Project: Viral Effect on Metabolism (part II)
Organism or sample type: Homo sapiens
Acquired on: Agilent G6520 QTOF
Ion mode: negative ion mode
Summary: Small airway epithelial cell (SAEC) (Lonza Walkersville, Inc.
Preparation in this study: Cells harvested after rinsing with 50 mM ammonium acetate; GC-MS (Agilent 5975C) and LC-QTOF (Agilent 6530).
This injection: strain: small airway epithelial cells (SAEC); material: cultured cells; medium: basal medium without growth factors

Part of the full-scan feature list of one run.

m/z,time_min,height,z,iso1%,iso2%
396.864,24.80,8.2e3,-,-,-
414.873,24.87,2.7e3,-,-,-
259.921,24.87,2.3e3,-,-,-
335.901,24.89,4.4e3,-,-,-
194.939,24.99,5.3e3,-,-,-
370.867,25.02,2.3e3,-,-,-
474.841,25.04,5.3e3,-,-,-
336.898,25.09,1.5e4,-,-,-
456.831,25.09,2.2e3,-,-,-
270.881,25.14,1.9e3,-,-,-
288.911,25.15,1.8e3,-,-,-
293.891,25.17,2.4e3,-,-,-
534.807,25.19,2.5e3,-,-,-
476.839,25.20,1.8e3,1,33,-
247.057,25.29,2.5e3,-,-,-
271.028,25.30,1.8e3,-,-,-
356.993,25.45,2.1e3,-,-,-
395.867,25.47,2.7e3,-,-,-
176.930,25.52,2.4e3,-,-,-
285.097,25.60,2.9e3,1,19,-
337.897,25.65,4.2e3,-,-,-
210.920,25.73,3.6e3,1,17,-
370.867,25.82,2.4e3,-,-,-
192.903,25.83,2.3e3,-,-,-
312.984,25.97,1.8e3,1,26,24
310.901,25.98,4.6e3,-,-,-
294.889,26.03,2.0e3,-,-,-
247.056,26.07,2.9e3,-,-,-
352.857,26.18,2.9e3,-,-,-
412.824,26.18,1.9e3,-,-,-
234.923,26.22,3.3e3,-,-,-
414.873,26.35,2.5e3,-,-,-
258.921,26.47,9.3e3,-,-,-
292.891,26.48,1.1e4,-,-,-
208.934,26.48,3.7e3,-,-,-
274.881,26.48,2.7e3,-,-,-
257.924,26.48,2.6e3,-,-,-
232.924,26.50,2.2e4,-,-,-
286.911,26.50,4.7e3,1,17,50
214.914,26.55,2.4e3,-,-,-
233.924,26.58,3.6e3,-,-,-
173.957,26.60,8.2e3,-,-,-
174.956,26.62,6.5e3,-,-,-
155.947,26.68,6.3e3,-,-,-
461.287,26.68,2.3e3,-,-,-
463.290,26.68,1.9e3,-,-,-
172.958,26.70,7.7e4,-,-,-
154.947,26.70,5.4e4,-,-,-
136.937,26.72,1.5e4,-,-,-
156.947,26.72,5.2e3,-,-,-
312.987,26.72,2.5e3,-,-,-
271.030,26.73,2.2e3,-,-,-
475.302,26.73,2.1e3,-,-,-
416.269,26.75,4.8e3,-,-,-
186.975,26.75,3.3e3,-,-,-
276.223,26.75,2.8e3,-,-,-
423.275,26.75,2.1e3,-,-,-
315.253,26.77,3.4e3,1,24,-
450.314,26.77,3.3e3,-,-,-
432.266,26.77,2.1e3,-,-,-
592.332,26.77,2.1e3,1,55,-
583.341,26.80,2.6e3,-,-,-
755.457,26.80,1.9e3,-,-,-
407.280,26.82,2.0e4,1,27,10
275.220,26.82,1.6e4,-,-,-
607.383,26.82,4.6e3,1,45,-
599.378,26.82,3.0e3,-,-,-
433.295,26.83,3.0e4,1,29,-
285.047,26.83,6.7e3,-,-,-
459.310,26.83,4.3e3,-,-,-
247.051,26.83,3.0e3,-,-,-
230.988,26.83,3.0e3,-,-,-
344.990,26.83,2.7e3,-,-,-
390.253,26.85,6.7e3,-,-,-
476.335,26.85,4.5e3,-,-,-
447.275,26.85,4.3e3,-,-,-
609.351,26.85,4.0e3,1,42,-
591.335,26.85,3.7e3,-,-,-
330.983,26.87,6.9e3,-,-,-
280.983,26.87,6.8e3,-,-,-
394.975,26.87,4.5e3,-,-,-
473.283,26.87,3.2e3,-,-,-
489.290,26.87,2.0e3,-,-,-
487.285,26.87,2.0e3,-,-,-
477.330,26.87,2.0e3,-,-,-
235.182,26.88,7.8e3,-,-,-
253.071,26.88,2.5e3,-,-,-
304.170,26.88,2.1e3,-,-,-
581.368,26.90,8.6e3,1,48,-
380.975,26.90,4.7e3,1,11,-
461.294,26.90,3.5e3,-,-,-
444.971,26.90,3.4e3,-,-,-
174.059,26.90,3.1e3,-,-,-
391.251,26.90,2.4e3,-,-,-
414.253,26.90,2.2e3,-,-,-
448.270,26.90,2.2e3,-,-,-
419.272,26.90,1.9e3,-,-,-
430.972,26.92,3.2e3,-,-,-
463.296,26.92,3.1e3,-,-,-
318.262,26.92,3.0e3,-,-,-
